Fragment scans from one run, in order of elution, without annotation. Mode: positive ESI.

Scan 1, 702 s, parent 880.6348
[266.284,6]
[267.288,6]
[272.257,13]
[284.293,29]
[285.295,4]
[302.305,4]
[520.506,9]
[538.518,71]
[539.523,23]
[556.530,100]
[557.534,30]
[558.535,7]
[718.584,6]
[880.631,7]

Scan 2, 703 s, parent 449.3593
[194.150,4]
[449.361,100]

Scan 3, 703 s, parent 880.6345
[266.283,23]
[267.281,6]
[272.258,19]
[284.293,38]
[305.978,7]
[520.507,10]
[538.521,70]
[539.522,27]
[540.523,11]
[556.528,100]
[557.533,52]
[558.538,8]
[718.586,5]
[880.637,7]

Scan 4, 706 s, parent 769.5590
[117.093,7]
[165.089,7]
[184.073,17]
[197.012,5]
[213.157,4]
[339.290,7]
[341.292,7]
[395.344,12]
[487.303,6]
[599.503,9]
[713.576,5]
[714.563,7]
[730.555,5]
[769.558,100]

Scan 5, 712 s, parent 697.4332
[159.116,10]
[166.093,10]
[175.148,16]
[201.164,20]
[249.113,11]
[252.167,11]
[321.254,11]
[340.271,10]
[414.302,100]
[415.302,39]
[416.295,14]
[609.290,10]
[694.537,14]
[695.549,16]

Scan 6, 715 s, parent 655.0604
[133.085,43]
[144.077,24]
[149.096,63]
[166.089,43]
[177.111,35]
[188.103,22]
[210.115,18]
[249.112,46]
[293.137,27]
[513.391,28]
[647.401,18]
[653.073,47]
[653.408,54]
[655.059,100]

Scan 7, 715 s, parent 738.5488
[184.074,10]
[443.358,3]
[444.356,2]
[484.328,2]
[484.366,2]
[720.538,2]
[721.589,2]
[721.631,2]
[734.530,3]
[734.573,2]
[735.483,3]
[735.553,7]
[736.568,2]
[738.548,100]

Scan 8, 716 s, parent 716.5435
[252.260,26]
[253.264,6]
[264.260,100]
[265.263,18]
[266.268,3]
[282.269,10]
[518.477,11]
[519.480,5]
[536.485,31]
[537.488,10]
[698.533,47]
[699.535,21]
[700.538,5]

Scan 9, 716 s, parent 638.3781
[133.081,34]
[144.071,34]
[149.091,61]
[166.084,36]
[177.106,31]
[188.096,23]
[210.109,21]
[221.114,18]
[249.103,53]
[293.128,44]
[513.374,27]
[543.946,21]
[636.724,24]
[638.376,100]

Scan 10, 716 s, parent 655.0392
[133.081,26]
[144.072,47]
[149.091,46]
[165.087,19]
[166.084,54]
[188.095,19]
[210.112,21]
[249.102,26]
[293.127,27]
[513.375,24]
[653.049,83]
[653.295,20]
[653.387,63]
[655.039,100]

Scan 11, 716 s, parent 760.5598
[124.995,6]
[184.067,100]
[185.070,9]
[186.071,3]
[760.560,38]

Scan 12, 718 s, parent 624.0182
[133.079,39]
[144.067,71]
[146.056,51]
[149.087,88]
[166.078,51]
[177.101,65]
[221.103,33]
[249.095,64]
[293.119,61]
[473.878,30]
[513.361,55]
[618.674,36]
[621.992,100]
[624.017,84]

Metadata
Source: Homo sapiens
MS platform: maXis
Study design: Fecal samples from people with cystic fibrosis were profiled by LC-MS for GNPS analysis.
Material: feces
Clinical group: cystic fibrosis
Study: CF Fecal study
